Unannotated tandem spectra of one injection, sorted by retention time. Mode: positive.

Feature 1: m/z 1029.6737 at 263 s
strong (>30%): 285.1731 479.3119 497.3230 498.3263
medium (5-30%): 286.1767 301.2053 433.3051 435.3200 451.3163 461.3008 480.3153 499.3290
weak (<5%): 233.1387 259.1558 287.1856 325.2066 327.1861 351.2231 405.2720 434.3088 453.3317 462.3040

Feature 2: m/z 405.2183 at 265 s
strong (>30%): 185.0235 405.2180
medium (5-30%): 107.0597 186.0271 343.2148
weak (<5%): 93.0424 105.0435 109.0754 119.0614 135.0934 147.0949 261.1701 344.2183 387.2066

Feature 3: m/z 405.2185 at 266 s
strong (>30%): 185.0233 405.2173
medium (5-30%): 93.0422 107.0594 186.0265 343.2159
weak (<5%): 105.0439 109.0732 119.0617 133.0776 135.0937 147.0949 243.1567 344.2176 387.2050

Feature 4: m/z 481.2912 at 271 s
strong (>30%): 311.1902
medium (5-30%): 95.0582 123.0563 159.0599 165.1074 173.0769 175.0924 185.0778 187.0931 199.0943 253.1452 268.1691 269.1761 283.1571 293.1785 294.1834 312.1937 323.1911 341.2026 417.2725 435.2842 463.2796

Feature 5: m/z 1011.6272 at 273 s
strong (>30%): 311.1905 421.3051 435.2843 449.3003 477.2964 481.2909 495.3081 496.3102
medium (5-30%): 312.1926 422.3083 431.2931 450.3023 463.2812 467.3096 483.3104 483.3401 485.3220 501.3185 503.3342 511.2991 523.2996 525.3131

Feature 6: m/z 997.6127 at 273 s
strong (>30%): 311.1904 435.2856 449.2662 449.2978 463.2816 467.2765 468.2793 481.2910 483.3087 485.3217 495.3070 496.3099
medium (5-30%): 287.1880 407.2888 421.3059 437.1878 469.3270 482.2938 491.2214 499.3021 501.3196 503.3339

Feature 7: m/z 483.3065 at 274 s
strong (>30%): 95.0582 109.0750 123.0562 133.0781 145.0790 147.0958 157.0806 159.0959 165.1073 171.0967 185.1142 209.1156 233.1380 237.1491 245.1396 251.1292 285.1733 295.1941 311.1896 421.3042 435.2838 439.3152

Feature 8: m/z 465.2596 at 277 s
strong (>30%): 95.0582 107.0598 109.0757 121.0765 123.0565 133.0782 145.0794 157.0802 159.0956 173.0762 187.0925 233.1395 253.1430 267.1607 271.1555 285.1719 295.1943 311.1901 419.2516 437.2993 447.2487 449.2653

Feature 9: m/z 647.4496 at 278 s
strong (>30%): 335.2100
medium (5-30%): 333.1937 336.2134 337.2233

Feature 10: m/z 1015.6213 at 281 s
strong (>30%): 311.2483 452.2726 453.2946 499.3024 501.3546 517.3132
medium (5-30%): 285.1720 337.2648 407.2886 434.2620 435.2831 454.2983 471.3056 481.2925 485.3231 497.3199 500.3059 502.3553 518.3156 540.2993 541.3071 544.2641

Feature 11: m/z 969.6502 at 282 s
strong (>30%): 285.1733 449.3003 467.3112 485.3225 486.3256
medium (5-30%): 233.1390 286.1768 311.1904 327.2217 421.3047 431.2895 435.2840 439.3154 450.3034 451.3125 453.2953 465.2951 468.3158 469.3267 470.3294 487.3355
weak (<5%): 471.3069

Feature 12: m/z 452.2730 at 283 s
strong (>30%): 253.1449 311.1898 311.2459 435.2836
medium (5-30%): 159.0592 159.0967 165.1073 173.0770 185.0777 187.0935 199.0939 201.1095 219.1216 271.1565 283.1572 293.1781 312.1934 337.2062 339.2230 379.2553 407.2872 417.2726

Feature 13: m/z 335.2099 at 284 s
strong (>30%): 333.1956 335.2100
medium (5-30%): 93.0434 109.0763 145.0786 211.0939 253.0948 293.1806
weak (<5%): 84.0162 95.0568 97.0708 133.0791 151.0927 159.0584 170.0529 185.0730 205.1611 215.1638 271.1070 291.1741 291.2007 319.2256

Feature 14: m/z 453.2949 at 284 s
strong (>30%): 123.0562 159.0597 165.1068 185.0779 199.0938 211.0948 225.1117 253.1449 309.1743 311.1894 337.2071 433.2672
medium (5-30%): 95.0583 173.0761 187.0933 251.1302 281.1414 293.1780 310.1780 319.1950 352.2307 415.2570

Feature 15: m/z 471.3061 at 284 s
strong (>30%): 123.0564 253.1449 309.1745 311.1898 337.2068 433.2679
medium (5-30%): 95.0584 159.0601 165.1071 173.0768 185.0779 187.0932 199.0941 211.0952 225.1118 281.1418 285.1724 286.1765 293.1785 312.1934 319.1957 415.2577

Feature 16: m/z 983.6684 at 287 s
strong (>30%): 285.1734 467.3117 481.3280
medium (5-30%): 286.1770 327.2226 449.3008 450.3042 463.3173 468.3152 482.3314
weak (<5%): 165.1075 259.1562 287.1812 325.2069 329.2026 421.3053 435.3211 437.3365 464.3207 469.3148 483.3330 501.3184

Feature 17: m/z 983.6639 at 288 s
strong (>30%): 285.1733 467.3120 485.3230
medium (5-30%): 233.1390 286.1769 449.3005 468.3156 481.3265 482.3293 486.3266 487.3334 499.3037 500.3060
weak (<5%): 327.2223 435.2851 450.3039 453.2965 469.3188 501.3154

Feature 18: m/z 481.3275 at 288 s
strong (>30%): 233.1387
medium (5-30%): 95.0584 121.0771 135.0937 145.0793 147.0951 177.1447 187.1300 215.1267 217.1427 234.1421 259.1558 285.1731 327.2226 449.3005 467.3112
weak (<5%): 119.0611 149.0743 161.1120 173.0762 175.0923 201.1103

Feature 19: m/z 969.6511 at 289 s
strong (>30%): 285.1732 449.3004 467.3116 485.3228 486.3261 487.3373
medium (5-30%): 233.1388 286.1764 337.2646 338.2689 421.3051 447.2855 450.3038 451.3150 465.2959 468.3150 469.3206 478.2890 479.2923 483.3064 488.3415
weak (<5%): 327.2224

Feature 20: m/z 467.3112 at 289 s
strong (>30%): 285.1731
medium (5-30%): 159.0598 161.0755 165.1071 173.0768 175.0923 199.0943 233.1386 267.1617 286.1768 297.1736 449.3000
weak (<5%): 95.0582 107.0595 121.0769 133.0782 135.0938 145.0791 147.0944 159.0965 187.0928 227.1280

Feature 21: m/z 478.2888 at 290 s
strong (>30%): 337.2644
medium (5-30%): 95.0583 306.2687 338.2681
weak (<5%): 81.0411 98.9575 107.0595 109.0758 121.0767 123.0927 133.0782 135.0938 154.9891 173.0015 216.0466 263.2238 285.1730 307.2719 339.2710

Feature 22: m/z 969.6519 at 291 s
strong (>30%): 449.3008 467.3118 485.3230 486.3266
medium (5-30%): 249.1350 285.1733 339.2229 421.3053 431.2895 437.2998 450.3044 468.3153 483.3072 487.3308
weak (<5%): 153.0696 233.1386 235.1542 286.1767 301.1693 325.2069 351.2239 469.3157

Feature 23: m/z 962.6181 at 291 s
strong (>30%): 285.1731 337.2644 437.3008 449.3008 467.3118 478.2896 483.3068 485.3224
medium (5-30%): 233.1387 249.1351 338.2680 419.2881 421.3048 431.2905 460.2787 465.2960 479.2924 481.3256 484.3102 486.3250 491.2749 495.3072

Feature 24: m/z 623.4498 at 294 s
strong (>30%): 323.2097 540.0037
medium (5-30%): 324.2130 393.9635 455.9826 475.9884 477.9853 558.0171 621.2983
weak (<5%): 264.9946 283.0061 325.2145 331.9455 339.2813 351.9511 413.9711 415.9655 441.2333 541.0063

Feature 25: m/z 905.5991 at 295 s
strong (>30%): 407.2888 435.2844 453.2957 454.2993
medium (5-30%): 408.2921 417.2737 436.2886 455.3038
weak (<5%): 311.1907 389.2768 409.2962 437.2975

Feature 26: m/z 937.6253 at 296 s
strong (>30%): 285.1732 407.2885 437.2999 449.3003 453.2956 467.3109 483.3064 485.3225 486.3264
medium (5-30%): 259.1564 286.1765 409.3036 419.2890 421.3040 435.2850 447.2847 450.3035 454.2993 455.3082 465.2955 468.3150 484.3104

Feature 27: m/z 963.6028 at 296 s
strong (>30%): 285.1732 437.3004 449.3005 467.3112 483.3070 485.3224 495.3047
medium (5-30%): 259.1558 327.2229 409.3045 419.2892 421.3042 431.2899 438.3037 447.2848 450.3047 455.3106 465.2961 484.3103 486.3268 493.2889 496.3077

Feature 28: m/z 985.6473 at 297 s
strong (>30%): 449.3010 485.3229 486.3265
medium (5-30%): 205.1423 353.2393 409.3047 419.2890 421.3052 422.3086 431.2900 437.3005 438.3044 450.3045 455.3119 467.3119 468.3159 487.3293 507.3054
weak (<5%): 233.1389 451.3089 456.3155 499.3382

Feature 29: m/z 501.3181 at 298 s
strong (>30%): 125.0722
medium (5-30%): 107.0596 126.0758 341.2016 342.2062 484.3134 493.2604
weak (<5%): 95.0583 109.0764 133.0787 145.0795 147.0946 159.0967 161.1117 163.0923 171.0961 175.0931 187.1295 313.2034 353.2382 437.3055 469.2912

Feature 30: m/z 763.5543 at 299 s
strong (>30%): 421.3046 437.3003 449.3007 450.3048 485.3229
medium (5-30%): 95.0585 187.1297 205.1420 279.2194 325.2074 353.2397 391.2927 409.3041 419.2892 422.3080 431.2894 438.3038 455.3118 456.3144 467.3115 468.3150 486.3266

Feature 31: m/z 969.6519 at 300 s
strong (>30%): 449.3007 485.3227 486.3261
medium (5-30%): 205.1422 339.2805 353.2393 409.3045 419.2891 421.3052 422.3080 431.2895 437.3007 438.3036 450.3042 451.2818 453.2957 455.3113 467.3117 468.3150 469.2917 483.3067
weak (<5%): 487.3290

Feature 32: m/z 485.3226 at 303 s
strong (>30%): 233.1385
medium (5-30%): 107.0596 119.0609 121.0768 135.0939 145.0792 147.0949 159.0963 161.1118 175.0919 177.1445 187.1297 205.1413 215.1270 217.1425 234.1419 285.1729 421.3034 437.2997 439.3158 449.3013 485.3220

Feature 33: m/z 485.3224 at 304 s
strong (>30%): 233.1385
medium (5-30%): 121.0768 135.0937 145.0793 147.0954 177.1447 187.1299 215.1266 217.1431 234.1421 485.3216
weak (<5%): 107.0597 109.0756 119.0608 123.0563 133.0779 149.0747 161.1119 175.0924 205.1419 285.1732 441.3305

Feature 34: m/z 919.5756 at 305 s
strong (>30%): 233.1387 485.3225 486.3264
medium (5-30%): 154.9897 234.1424 263.2233 285.1738 337.2650 338.2658 339.2808 340.2831 417.2339 437.3008 441.3318 449.2992 450.3036 467.3114 468.3150 483.3071 487.3307
weak (<5%): 245.2135 421.3035

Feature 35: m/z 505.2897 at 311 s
strong (>30%): 461.2985 462.3020 505.2892
medium (5-30%): 463.3039 503.2734
weak (<5%): 439.3109 485.3138

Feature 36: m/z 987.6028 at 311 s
strong (>30%): 461.2987 505.2894
medium (5-30%): 462.3021 483.3073 484.3106 503.2744 506.2932 507.2990
weak (<5%): 451.3162 463.3051 465.2958 466.2983 485.3151 497.3227

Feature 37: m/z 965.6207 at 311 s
strong (>30%): 437.3005 465.2961 483.3072 484.3104
medium (5-30%): 311.1905 391.2928 409.3044 419.2893 420.2929 438.3040 466.2998 485.3153
weak (<5%): 269.1776 295.1948 309.2111 401.2776 421.3031 439.3077 447.2853 455.3116 467.3047

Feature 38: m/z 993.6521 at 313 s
strong (>30%): 451.3161 483.3069 497.3233 498.3261 505.2898 506.2935 507.3007
medium (5-30%): 433.3058 437.2997 452.3194 463.3134 465.2985 469.3271 479.3124 484.3101 499.3249 508.3072 509.3185
weak (<5%): 405.3092 423.3188 495.3069 510.3232

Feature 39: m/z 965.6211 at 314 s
strong (>30%): 437.3002 465.2960 483.3067 484.3105
medium (5-30%): 311.1893 391.2922 409.3048 419.2886 420.2931 421.3030 438.3038 439.3127 447.2859 455.3112 466.2992 467.3039 485.3196 499.3021 521.2852
weak (<5%): 309.2111 449.2986 481.2907

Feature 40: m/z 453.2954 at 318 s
strong (>30%): 233.1382
medium (5-30%): 95.0581 107.0605 109.0751 119.0612 121.0766 133.0780 135.0938 140.0455 145.0790 147.0951 149.1104 159.0955 161.0755 165.1079 173.0766 173.1125 187.1304 234.1416 279.2189 285.1729 295.1938

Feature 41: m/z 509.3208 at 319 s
strong (>30%): 465.3293
medium (5-30%): 425.3260 463.3525 466.3326 481.3599 507.3057 507.3364 509.3198
weak (<5%): 424.3179 443.3369 464.3562 467.3365

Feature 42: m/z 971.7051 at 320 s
strong (>30%): 485.3590 486.3625
medium (5-30%): 235.1545 441.3315 487.3649
weak (<5%): 236.1579 423.3205

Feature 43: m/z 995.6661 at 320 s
strong (>30%): 437.3000 471.3428 485.3593
medium (5-30%): 235.1546 309.2106 391.2917 419.2894 425.3360 438.3024 453.3325 463.3496 465.3291 466.3324 472.3459 483.3070 505.2890 506.2914 507.3404 508.3432 509.3210 510.3254 539.3315

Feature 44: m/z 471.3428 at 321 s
strong (>30%): 235.1543
medium (5-30%): 119.0611 133.0780 147.0952 161.1123 189.1458 236.1578 257.1764 287.1886 435.3207 453.3311 471.3430
weak (<5%): 95.0581 105.0440 107.0594 109.0755 121.0771 159.0961 190.1491 243.1599 329.2381 454.3337

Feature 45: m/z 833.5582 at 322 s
strong (>30%): 351.2421 505.2899
medium (5-30%): 352.2455 461.2986 462.3014 506.2928
weak (<5%): 353.2477 507.2995

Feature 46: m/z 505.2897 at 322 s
strong (>30%): 461.2973 462.3013 505.2900
medium (5-30%): 187.1279 421.3035 423.3227 437.2987 438.2996 449.2973 463.3068 489.2954
weak (<5%): 157.0811 159.0957 235.1563 251.1664 351.2337 424.3210 439.3131 441.3358 450.3075 475.2784 502.3966

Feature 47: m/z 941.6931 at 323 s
strong (>30%): 471.3431 472.3466
medium (5-30%): 235.1547 453.3317 473.3496
weak (<5%): 236.1578 287.1893 435.3211 454.3358

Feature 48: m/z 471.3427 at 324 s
strong (>30%): 189.1452 219.1219 235.1539
medium (5-30%): 107.0597 119.0610 121.0769 133.0784 135.0940 145.0796 147.0952 161.1118 173.1129 190.1483 233.1386 236.1573 287.1887 435.3194 453.3318 469.3257 471.3422
weak (<5%): 105.0440 285.1740

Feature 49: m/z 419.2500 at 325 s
strong (>30%): 98.9583 154.9891
medium (5-30%): 81.0422 83.0562 93.0413 95.0572 105.0438 107.0622 119.0620 121.0769 133.0794 135.0941 149.1080 159.0952 165.1063 171.0985 183.0957 185.1138 201.1441 247.2341 263.2268 265.2440

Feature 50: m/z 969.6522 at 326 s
strong (>30%): 245.1756 439.3156 467.3112
medium (5-30%): 125.0714 246.1790 257.1761 313.2429 421.3052 422.3080 423.3205 437.3003 440.3185 449.2992 468.3149 483.3050 485.3217 507.3064
weak (<5%): 201.1467 314.2456 438.3034 441.3270 469.3163

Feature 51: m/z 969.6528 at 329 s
strong (>30%): 421.3047 439.3159 440.3193 483.3434
medium (5-30%): 393.3087 422.3082 441.3233 484.3469
weak (<5%): 233.1387 245.1756 257.1767 287.1895 403.2937 423.3136 467.3121 485.3479

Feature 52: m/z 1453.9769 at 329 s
strong (>30%): 439.3160 440.3194
medium (5-30%): 421.3049 422.3085 441.3233
weak (<5%): 393.3088 467.3119 485.3227 507.3057

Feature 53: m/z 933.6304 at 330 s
strong (>30%): 407.2886 453.2954 483.3432
medium (5-30%): 233.1389 285.1728 408.2916 431.2898 435.2846 436.2872 449.3007 454.2989 455.3096 467.3116 468.3149 484.3466
weak (<5%): 311.1909 417.2738 437.2980 450.3035 465.3328 469.3222 485.3501

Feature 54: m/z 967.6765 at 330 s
strong (>30%): 483.3448 484.3473
medium (5-30%): 233.1389 439.3522 465.3329 485.3502
weak (<5%): 217.1429 234.1423 285.1735 437.3372 466.3364

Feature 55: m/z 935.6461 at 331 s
strong (>30%): 469.3277 483.3438 484.3472
medium (5-30%): 233.1389 285.1733 407.2886 435.2846 451.3164 453.2957 454.2994 455.3103 470.3312 485.3503
weak (<5%): 217.1423 234.1424 408.2925 436.2888 437.3005 439.3528 452.3200 465.3330 471.3390

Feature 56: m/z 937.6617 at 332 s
strong (>30%): 233.1386 285.1731 451.3166 469.3286 470.3313
medium (5-30%): 234.1419 286.1766 423.3206 433.3054 452.3200 471.3339
weak (<5%): 125.0720 217.1424 235.1528 259.1559 327.2223 434.3087 453.3231 469.9440

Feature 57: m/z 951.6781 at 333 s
strong (>30%): 469.3280 483.3439 484.3471
medium (5-30%): 233.1393 285.1736 451.3170 452.3196 470.3307 485.3494
weak (<5%): 217.1427 234.1421 286.1770 433.3040 439.3531 465.3345 471.3340 491.3104

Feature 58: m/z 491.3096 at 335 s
strong (>30%): 491.3092
weak (<5%): 135.0957 145.0794 215.1270 217.1433 233.1388 285.1722 452.3176 461.2899 469.3276 489.2925

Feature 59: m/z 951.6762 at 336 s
strong (>30%): 469.3271 470.3308 483.3438
medium (5-30%): 233.1390 285.1729 451.3162 452.3207 484.3462 485.3463
weak (<5%): 217.1432 234.1419 286.1750 327.2214 423.3212 433.3042 439.3170 439.3488 449.2995 465.3320 467.3116 471.3344 491.3101

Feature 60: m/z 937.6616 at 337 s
strong (>30%): 469.3271 470.3309
medium (5-30%): 233.1387 285.1733 451.3162 452.3200 471.3340
weak (<5%): 234.1421 286.1769 433.3047

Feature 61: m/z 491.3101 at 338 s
strong (>30%): 491.3102
medium (5-30%): 489.2943
weak (<5%): 86.0648 109.0723 119.0584 158.0863 159.0948 161.1084 177.1108 187.1306 189.1444 217.1452 231.1550 233.1386 234.1402 235.1489 285.1691 451.3217 453.3271 463.3116 469.3266 473.3017

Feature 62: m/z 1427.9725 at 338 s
strong (>30%): 491.3100 492.3134
medium (5-30%): 493.3215
weak (<5%): 469.3275 470.3308 489.2940

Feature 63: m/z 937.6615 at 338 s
strong (>30%): 469.3270 470.3307
medium (5-30%): 233.1387 285.1735 451.3167 452.3202 471.3343
weak (<5%): 234.1424 286.1771 423.3191 433.3051

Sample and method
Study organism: Several mushrooms species
Mass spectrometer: impact HD
Setting: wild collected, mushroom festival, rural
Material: mushroom fruiting body tissue
Extract: methanol
Data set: Mount Pisgah Mushrooms 2019 Samples
Tags: Mushrooms, Mount Pisgah
Accession: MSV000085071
